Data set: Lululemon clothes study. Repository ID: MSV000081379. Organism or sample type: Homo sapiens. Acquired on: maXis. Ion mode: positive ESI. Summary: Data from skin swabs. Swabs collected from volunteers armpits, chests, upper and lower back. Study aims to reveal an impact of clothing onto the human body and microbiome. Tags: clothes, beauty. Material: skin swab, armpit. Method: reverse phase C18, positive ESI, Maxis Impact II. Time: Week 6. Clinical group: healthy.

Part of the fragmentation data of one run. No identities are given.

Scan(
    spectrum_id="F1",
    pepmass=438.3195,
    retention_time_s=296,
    ions=[(95.0881,71),(97.0615,64),(123.0801,62),(123.1155,64),(139.0807,77),(141.0818,75),(161.1296,62),(164.1161,77),(179.1268,57),(242.1103,64),(277.2238,64),(277.8668,66),(297.0594,86),(379.2567,117),(381.3149,64),(396.8661,60),(419.8385,66),(438.3234,999)]
)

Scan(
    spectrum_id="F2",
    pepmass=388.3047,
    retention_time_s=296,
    ions=[(85.0307,122),(139.1112,66),(145.0501,45),(145.1052,43),(181.0617,52),(223.1456,74),(280.0255,56),(312.2284,66),(320.1592,64),(329.2286,45),(334.8444,56),(355.2170,47),(358.8709,49),(368.0510,50),(370.8837,49),(379.9551,62),(386.2863,60),(388.3050,999)]
)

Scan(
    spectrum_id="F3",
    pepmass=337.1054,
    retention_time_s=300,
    ions=[(151.0908,166),(162.0636,333),(195.1499,193),(198.1183,53),(228.0538,184),(228.9810,228),(251.0723,228),(264.0828,202),(305.1242,237),(318.1523,228),(318.9022,193),(328.9304,193),(330.3803,131),(337.1039,999)]
)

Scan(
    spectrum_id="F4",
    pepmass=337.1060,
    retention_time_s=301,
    ions=[(123.1129,182),(136.0524,269),(138.0465,321),(183.0684,269),(243.0929,209),(243.1426,130),(245.0499,139),(302.8841,139),(317.9422,235),(330.3834,348),(337.1049,999)]
)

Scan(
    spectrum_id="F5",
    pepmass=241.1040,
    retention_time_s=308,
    ions=[(134.0193,237),(149.1000,222),(223.0889,170),(236.8771,178),(241.1024,999)]
)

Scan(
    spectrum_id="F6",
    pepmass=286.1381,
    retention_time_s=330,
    ions=[(93.0694,500),(110.1034,442),(111.1108,457),(113.0569,785),(116.9877,442),(120.0913,585),(158.9953,585),(159.1259,514),(190.9954,642),(208.9944,642),(210.0024,814),(232.9986,628),(251.0072,985),(257.2239,500),(269.0082,599),(274.0304,500),(275.1320,999),(284.1355,485)]
)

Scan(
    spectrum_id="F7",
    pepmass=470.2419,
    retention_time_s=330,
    ions=[(107.0880,180),(141.0082,246),(159.0003,213),(159.0330,340),(161.1293,186),(162.0153,233),(165.1404,180),(175.1462,260),(199.0192,573),(202.1723,240),(257.2250,999),(258.2236,246),(297.2304,193),(323.3878,253),(327.0150,233),(402.9864,233),(443.2131,186),(470.2486,186)]
)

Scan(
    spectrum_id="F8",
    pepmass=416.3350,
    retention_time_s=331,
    ions=[(115.0819,116),(133.0627,144),(134.0656,116),(135.1215,152),(137.0893,100),(145.1029,136),(197.0102,88),(222.9822,165),(241.1415,156),(260.1240,112),(330.3664,144),(362.9912,104),(370.8775,108),(381.0741,92),(390.8038,128),(391.1426,104),(399.1547,100),(416.3361,999)]
)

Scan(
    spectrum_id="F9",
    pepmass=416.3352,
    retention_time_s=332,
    ions=[(85.0274,219),(116.1032,195),(133.0635,281),(197.1863,180),(199.0278,250),(205.8820,304),(227.9729,148),(241.1445,219),(286.3593,180),(339.3857,219),(368.8768,242),(371.2597,172),(389.8554,164),(397.3860,94),(398.7489,125),(407.8552,140),(416.3365,999)]
)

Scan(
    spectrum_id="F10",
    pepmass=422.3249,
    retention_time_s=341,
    ions=[(85.0285,221),(135.1169,214),(164.1086,153),(177.1626,198),(181.1369,198),(195.1419,160),(220.9321,183),(223.1309,168),(239.1296,191),(245.8775,206),(260.0085,214),(320.2984,168),(322.3081,160),(336.3440,267),(355.1835,168),(387.1511,175),(401.1626,160),(422.3277,999)]
)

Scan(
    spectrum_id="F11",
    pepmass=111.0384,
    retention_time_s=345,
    ions=[(87.5071,205),(99.5303,999),(100.0309,312),(101.9461,214)]
)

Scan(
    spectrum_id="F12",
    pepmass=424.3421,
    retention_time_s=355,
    ions=[(85.0303,171),(107.0862,161),(129.0904,127),(144.0993,141),(162.1093,171),(165.0204,136),(172.9729,117),(245.2250,132),(251.0062,122),(291.0184,132),(303.1621,156),(303.2765,141),(355.1455,180),(369.1443,122),(387.1545,117),(405.1568,180),(407.1634,141),(424.3401,999)]
)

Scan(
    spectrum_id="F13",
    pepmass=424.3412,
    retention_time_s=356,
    ions=[(107.9721,126),(127.0755,185),(144.1042,180),(227.1257,138),(307.1489,138),(341.9106,161),(343.9685,132),(345.1107,144),(369.0870,150),(369.1329,323),(371.1405,191),(380.6890,197),(389.1477,138),(391.2248,197),(405.1643,233),(409.2517,144),(414.7329,191),(424.3432,999)]
)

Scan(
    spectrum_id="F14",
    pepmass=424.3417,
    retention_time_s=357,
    ions=[(101.0611,187),(179.1480,138),(222.9730,175),(224.1134,162),(241.1381,144),(264.2448,162),(336.8880,211),(344.1679,138),(355.1548,175),(357.1599,144),(365.1339,187),(367.1192,156),(388.8138,138),(389.1084,156),(404.0631,241),(421.0837,156),(422.3228,169),(424.3414,999)]
)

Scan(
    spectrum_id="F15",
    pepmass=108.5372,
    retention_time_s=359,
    ions=[(97.0084,315),(98.5157,999),(99.5135,166)]
)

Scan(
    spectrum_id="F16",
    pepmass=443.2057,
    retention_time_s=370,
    ions=[(113.0566,79),(136.0833,87),(199.9467,73),(240.9796,68),(261.1871,73),(265.1705,62),(276.8475,89),(331.1545,65),(363.2438,76),(393.9974,62),(405.1754,89),(419.1883,68),(423.1690,70),(430.1950,89),(431.0835,81),(436.0221,92),(441.6959,138),(443.2020,999)]
)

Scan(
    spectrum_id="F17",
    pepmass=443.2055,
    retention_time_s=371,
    ions=[(142.9435,118),(166.0865,176),(223.1278,100),(250.1552,182),(285.0937,100),(290.0783,147),(319.2192,123),(333.2248,112),(334.2107,118),(363.2505,176),(364.2253,106),(364.3119,200),(381.2839,141),(421.1127,106),(437.1932,170),(438.2015,118),(441.3295,200),(443.2036,999)]
)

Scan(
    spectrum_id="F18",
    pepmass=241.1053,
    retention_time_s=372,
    ions=[(117.0923,488),(237.0122,139),(241.1071,999)]
)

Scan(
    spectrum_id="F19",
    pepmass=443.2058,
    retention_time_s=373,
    ions=[(117.0906,161),(220.9208,166),(240.9876,134),(309.0341,134),(322.1374,204),(323.1963,145),(351.1538,124),(363.2655,177),(363.3128,220),(364.3138,220),(365.1353,161),(383.3099,156),(419.1798,124),(420.1909,124),(426.3366,204),(437.1959,129),(441.2221,145),(443.2065,999)]
)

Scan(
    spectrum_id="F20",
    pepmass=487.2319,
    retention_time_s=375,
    ions=[(142.9448,79),(247.0656,79),(261.2012,83),(268.9305,79),(277.2134,83),(280.9996,55),(293.0948,102),(294.8430,90),(302.2789,67),(309.1699,71),(331.1415,75),(384.1632,110),(407.2644,79),(408.3543,63),(409.2723,43),(466.1605,153),(485.2800,150),(487.2348,999)]
)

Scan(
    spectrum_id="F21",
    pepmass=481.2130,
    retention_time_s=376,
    ions=[(148.1194,190),(225.1533,301),(244.1226,238),(259.1550,206),(260.1626,238),(261.1705,262),(287.1250,278),(287.1894,270),(291.1479,206),(314.2116,206),(331.2131,190),(369.8644,230),(375.2370,246),(395.0989,222),(401.2499,349),(402.2243,222),(419.2555,389),(481.2158,999)]
)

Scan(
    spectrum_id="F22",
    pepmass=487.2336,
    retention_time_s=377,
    ions=[(107.0842,245),(109.1008,165),(133.0866,184),(222.1443,233),(225.0805,116),(251.1705,159),(273.0841,239),(284.8650,202),(340.8695,233),(407.2802,135),(407.3309,362),(408.3428,147),(409.2802,178),(437.0766,147),(437.3181,123),(441.1496,135),(481.2171,129),(487.2314,999)]
)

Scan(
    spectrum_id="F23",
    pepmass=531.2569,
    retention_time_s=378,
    ions=[(97.1028,105),(315.9084,110),(325.1496,120),(346.8819,134),(356.8369,134),(377.1193,110),(390.3474,148),(423.2571,120),(428.3069,115),(451.2966,120),(451.3727,115),(453.2914,110),(475.8939,120),(497.7615,158),(498.4904,134),(513.7722,100),(528.3184,120),(531.2552,999)]
)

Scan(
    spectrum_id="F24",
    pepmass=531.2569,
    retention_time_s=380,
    ions=[(177.1119,224),(195.0468,261),(245.0439,194),(265.1031,209),(272.0447,179),(287.2222,209),(372.1613,209),(405.2485,194),(411.3206,186),(428.2733,298),(443.7292,194),(451.3043,194),(451.3566,350),(481.2119,194),(510.4854,224),(511.3092,224),(525.9760,201),(531.2568,999)]
)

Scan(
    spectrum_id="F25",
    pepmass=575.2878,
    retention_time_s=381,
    ions=[(155.0377,121),(239.8686,85),(276.2024,85),(309.1166,94),(350.8834,94),(359.2364,112),(370.1815,148),(381.1355,116),(384.8145,99),(402.9666,85),(413.8650,148),(420.8708,107),(429.3414,116),(434.9343,139),(451.2911,121),(455.3304,166),(573.3646,112),(575.2827,999)]
)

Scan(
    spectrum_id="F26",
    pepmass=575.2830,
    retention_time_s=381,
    ions=[(89.0598,227),(90.9794,220),(288.1340,227),(290.1827,189),(319.2220,182),(349.1544,227),(367.2692,204),(448.8193,174),(457.2713,182),(458.3409,189),(496.4012,197),(500.7990,212),(527.3146,204),(531.0345,212),(573.2020,265),(573.2497,220),(573.4119,182),(575.2849,999)]
)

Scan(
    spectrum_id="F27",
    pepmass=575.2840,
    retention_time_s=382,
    ions=[(107.0614,232),(237.0365,121),(266.1093,132),(327.2063,132),(388.9472,144),(411.2966,160),(427.8163,160),(455.3347,155),(459.3312,155),(486.0121,121),(495.3784,188),(496.4073,204),(519.8558,155),(523.4764,188),(556.9092,215),(564.8657,182),(573.3173,144),(575.2839,999)]
)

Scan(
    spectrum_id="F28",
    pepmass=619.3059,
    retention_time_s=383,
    ions=[(239.0829,96),(243.8733,100),(257.0941,100),(334.8477,82),(390.8465,106),(412.7478,96),(418.8227,76),(433.1506,141),(478.7776,89),(495.3154,72),(499.3605,220),(500.3608,100),(531.2556,72),(539.3557,151),(541.4296,72),(556.7119,65),(617.4662,100),(619.3096,999)]
)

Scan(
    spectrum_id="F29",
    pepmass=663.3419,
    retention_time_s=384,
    ions=[(323.8429,134),(394.7258,183),(421.9990,129),(426.7908,156),(435.1917,145),(462.7986,150),(499.3385,134),(508.8038,124),(524.3602,172),(540.3546,172),(543.3803,172),(543.4327,134),(543.4838,129),(544.3771,166),(548.6774,145),(562.4013,129),(629.9539,172),(663.3375,999)]
)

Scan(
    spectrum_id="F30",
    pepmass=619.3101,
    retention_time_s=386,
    ions=[(145.0858,177),(195.0663,145),(217.1384,97),(228.9086,156),(241.0853,113),(275.1344,177),(282.2923,140),(309.1411,210),(357.2160,107),(438.9889,118),(439.8447,161),(461.0696,134),(471.1172,129),(495.3239,124),(499.3509,226),(539.3506,107),(575.3309,118),(619.3081,999)]
)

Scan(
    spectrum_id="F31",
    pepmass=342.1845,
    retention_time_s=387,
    ions=[(106.0214,121),(163.0641,136),(176.1196,136),(177.1386,171),(204.1397,257),(238.1387,150),(242.1102,150),(246.1803,136),(280.2387,185),(282.1555,200),(284.1696,193),(292.1237,93),(309.0680,257),(310.1602,200),(312.1426,185),(327.1777,128),(331.1267,100),(342.1834,999)]
)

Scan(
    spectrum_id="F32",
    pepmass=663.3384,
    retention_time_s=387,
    ions=[(175.1089,135),(236.8681,147),(265.1067,165),(285.1003,141),(287.1517,182),(305.1314,141),(334.2032,188),(337.1066,235),(337.1513,165),(369.2784,147),(515.3210,135),(525.9128,141),(543.3833,200),(544.4276,141),(561.3848,176),(583.4420,135),(635.3447,141),(663.3340,999)]
)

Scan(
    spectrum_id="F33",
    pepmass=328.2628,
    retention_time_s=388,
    ions=[(80.0037,24),(99.9849,108),(131.0870,116),(132.9909,64),(173.1302,96),(189.0038,80),(199.1065,108),(218.8765,104),(253.1913,76),(266.2038,92),(270.9754,96),(277.0674,112),(284.1562,60),(307.9034,177),(309.8353,68),(328.2632,999)]
)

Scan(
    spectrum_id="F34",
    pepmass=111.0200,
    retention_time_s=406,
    ions=[(74.9282,512),(88.9960,634),(97.0340,999),(98.0073,366),(111.0164,779)]
)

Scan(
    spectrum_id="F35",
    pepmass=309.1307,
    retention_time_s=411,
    ions=[(178.9108,215),(212.9217,108),(215.9926,203),(233.0066,90),(233.2072,180),(240.9402,120),(263.8757,174),(291.9227,138),(293.1932,84),(309.1298,999)]
)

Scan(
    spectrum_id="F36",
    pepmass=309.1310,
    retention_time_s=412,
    ions=[(191.1179,62),(201.8671,105),(211.1792,62),(212.1991,85),(249.1390,74),(249.2018,70),(258.8569,97),(263.1972,66),(266.8900,97),(309.1304,999)]
)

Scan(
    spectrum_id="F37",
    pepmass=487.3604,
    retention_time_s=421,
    ions=[(95.1017,85),(159.1188,61),(164.1086,65),(184.0728,55),(265.1977,59),(309.2959,52),(323.8724,61),(337.1041,55),(348.3038,48),(357.2281,76),(364.7995,74),(452.1344,57),(459.0375,55),(463.0398,61),(472.3857,61),(484.7142,68),(485.1042,57),(487.3599,999)]
)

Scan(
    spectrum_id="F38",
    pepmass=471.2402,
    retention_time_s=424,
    ions=[(258.9503,143),(261.0954,185),(303.2358,178),(303.2948,143),(333.1564,100),(347.8622,114),(351.2990,214),(363.2006,221),(369.2870,128),(391.2850,171),(391.3337,171),(415.2493,235),(427.3030,171),(445.0786,107),(451.1956,150),(469.3183,164),(469.3485,157),(471.2366,999)]
)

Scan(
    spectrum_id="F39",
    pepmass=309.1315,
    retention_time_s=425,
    ions=[(83.0861,110),(90.9780,82),(113.0594,64),(212.7598,61),(247.8806,58),(261.1985,43),(290.1978,100),(291.2130,64),(293.2829,79),(309.1310,999)]
)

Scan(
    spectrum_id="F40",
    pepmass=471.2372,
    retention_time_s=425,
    ions=[(133.0831,284),(142.9356,154),(171.0615,146),(175.0725,177),(178.1132,192),(195.1228,146),(233.2020,184),(290.8732,161),(313.1999,146),(327.1426,138),(403.2481,138),(409.2046,192),(410.0752,261),(435.3266,177),(466.6560,207),(469.2891,230),(469.4521,154),(471.2360,999)]
)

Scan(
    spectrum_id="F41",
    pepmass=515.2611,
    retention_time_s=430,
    ions=[(166.0527,120),(213.1947,100),(239.1503,90),(285.2712,205),(395.3193,150),(397.2621,125),(427.2146,100),(435.2973,95),(435.3585,90),(436.3703,90),(455.3061,110),(465.2395,120),(472.6873,105),(481.8453,155),(482.3175,140),(482.8163,190),(513.3509,85),(515.2590,999)]
)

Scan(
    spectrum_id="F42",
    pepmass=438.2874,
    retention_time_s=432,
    ions=[(117.0945,204),(133.0844,204),(153.0558,136),(177.1176,166),(240.1931,204),(262.7225,91),(298.1762,182),(323.7434,83),(331.2974,204),(369.2021,189),(377.2545,114),(384.7607,151),(392.0410,159),(415.1025,106),(421.7506,151),(435.7747,182),(438.2896,999)]
)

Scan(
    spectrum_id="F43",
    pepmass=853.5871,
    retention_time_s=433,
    ions=[(109.0655,184),(221.1393,108),(309.1383,113),(464.0088,113),(464.6869,97),(501.3667,113),(503.0492,118),(619.4185,108),(621.8842,108),(721.5274,108),(730.6122,102),(803.3433,118),(807.9897,113),(809.9778,102),(850.0525,123),(850.7941,102),(851.5959,102),(853.5845,999)]
)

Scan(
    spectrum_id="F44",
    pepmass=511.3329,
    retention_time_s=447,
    ions=[(89.0580,102),(115.0838,214),(216.0774,92),(221.0884,122),(221.1595,173),(227.0113,153),(240.2666,122),(383.7487,107),(386.3043,117),(422.2569,133),(429.3043,153),(455.3063,92),(475.2672,97),(480.2207,117),(500.3360,117),(501.3432,138),(508.8129,153),(511.3368,999)]
)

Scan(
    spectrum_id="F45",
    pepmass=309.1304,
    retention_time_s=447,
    ions=[(196.8613,202),(258.8559,166),(289.2740,175),(291.2351,254),(309.1309,999)]
)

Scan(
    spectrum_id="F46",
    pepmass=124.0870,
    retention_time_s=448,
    ions=[(124.0853,999)]
)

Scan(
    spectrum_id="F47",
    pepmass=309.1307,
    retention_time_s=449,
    ions=[(135.1189,150),(290.8959,145),(290.9265,75),(309.1310,999)]
)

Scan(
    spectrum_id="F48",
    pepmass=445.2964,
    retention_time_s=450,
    ions=[(111.1172,169),(177.1146,161),(177.1384,261),(182.9448,177),(199.0219,184),(215.0570,207),(275.1180,161),(305.1485,200),(327.1666,246),(384.7755,184),(402.7469,192),(406.0468,292),(422.2244,207),(427.3055,192),(442.4759,177),(443.3113,161),(443.4777,184),(445.2958,999)]
)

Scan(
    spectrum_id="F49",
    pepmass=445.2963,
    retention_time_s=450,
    ions=[(89.0608,231),(97.1046,231),(133.0850,171),(141.0888,164),(217.1064,216),(251.9885,201),(255.2678,149),(327.1957,186),(329.1655,164),(377.2116,149),(407.1194,157),(419.2306,171),(420.2220,231),(427.2978,209),(427.7301,164),(435.3213,194),(442.7888,231),(445.2953,999)]
)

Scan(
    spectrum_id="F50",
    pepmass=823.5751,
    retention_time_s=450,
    ions=[(89.0619,37),(261.9514,32),(384.7642,44),(447.2900,36),(511.2919,36),(562.7430,34),(742.6756,41),(751.6573,49),(788.9576,53),(802.6428,46),(810.0621,32),(814.5347,36),(815.4670,41),(815.7856,34),(819.6352,29),(821.3922,46),(821.6260,29),(823.5757,999)]
)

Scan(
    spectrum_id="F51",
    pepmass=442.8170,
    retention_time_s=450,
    ions=[(80.9433,621),(83.0895,783),(89.0525,837),(133.0850,621),(177.1121,594),(228.1864,513),(234.1847,594),(277.0905,459),(315.1475,432),(329.1944,891),(330.1852,999),(382.3071,378),(391.1933,594),(415.2604,405),(424.8519,459),(425.1311,702),(434.2997,783),(441.2261,540)]
)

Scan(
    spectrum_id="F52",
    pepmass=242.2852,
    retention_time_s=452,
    ions=[(223.0920,214),(242.2823,999)]
)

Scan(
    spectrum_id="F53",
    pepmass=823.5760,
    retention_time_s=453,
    ions=[(142.1646,135),(211.2307,141),(239.0888,125),(265.1613,130),(354.7548,75),(391.7325,65),(428.3103,70),(515.2568,105),(535.6661,80),(560.6606,75),(573.7126,95),(639.0132,110),(691.5137,80),(762.5439,90),(774.7236,65),(821.0141,141),(822.0016,85),(823.5693,999)]
)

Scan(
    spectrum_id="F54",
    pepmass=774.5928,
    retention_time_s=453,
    ions=[(113.1330,507),(155.1765,460),(233.0732,222),(283.1628,365),(309.1865,491),(371.1476,254),(385.2715,396),(387.2598,285),(527.2051,412),(535.7629,238),(568.7245,285),(669.1681,349),(677.4619,365),(678.4615,523),(757.5574,254),(766.6795,174),(772.4969,111),(774.5831,999)]
)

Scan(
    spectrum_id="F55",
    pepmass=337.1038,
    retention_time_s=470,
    ions=[(99.8832,47),(243.2205,250),(291.2560,187),(302.1848,172),(335.2922,195),(337.1034,999)]
)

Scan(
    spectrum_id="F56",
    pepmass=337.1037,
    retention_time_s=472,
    ions=[(254.2675,245),(293.9076,154),(316.0932,281),(328.2460,127),(335.1626,118),(337.1049,999)]
)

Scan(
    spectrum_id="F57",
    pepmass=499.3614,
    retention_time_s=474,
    ions=[(133.1407,39),(157.1310,200),(373.0705,71),(381.2814,129),(404.7497,135),(414.9496,168),(419.7054,168),(441.2390,129),(481.3893,97),(496.7282,84),(497.3631,116),(499.3669,999)]
)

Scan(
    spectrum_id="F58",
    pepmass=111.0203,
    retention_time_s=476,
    ions=[(87.9489,704),(91.0309,999),(100.0067,726),(100.9569,772),(101.0030,818),(111.0228,749)]
)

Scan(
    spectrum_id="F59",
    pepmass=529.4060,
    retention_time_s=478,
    ions=[(80.9505,116),(184.8922,225),(197.9615,152),(249.2048,128),(251.1735,116),(269.9044,183),(286.8143,104),(311.0106,134),(346.2289,158),(393.1731,110),(449.3604,97),(464.6907,97),(494.2968,128),(500.6708,122),(505.7457,97),(522.6752,134),(527.3386,91),(529.4110,999)]
)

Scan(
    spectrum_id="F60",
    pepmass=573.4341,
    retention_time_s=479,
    ions=[(115.9637,244),(367.3406,211),(373.2767,122),(403.8591,57),(483.7496,195),(534.4922,57),(570.9692,235),(571.3928,179),(573.4304,999)]
)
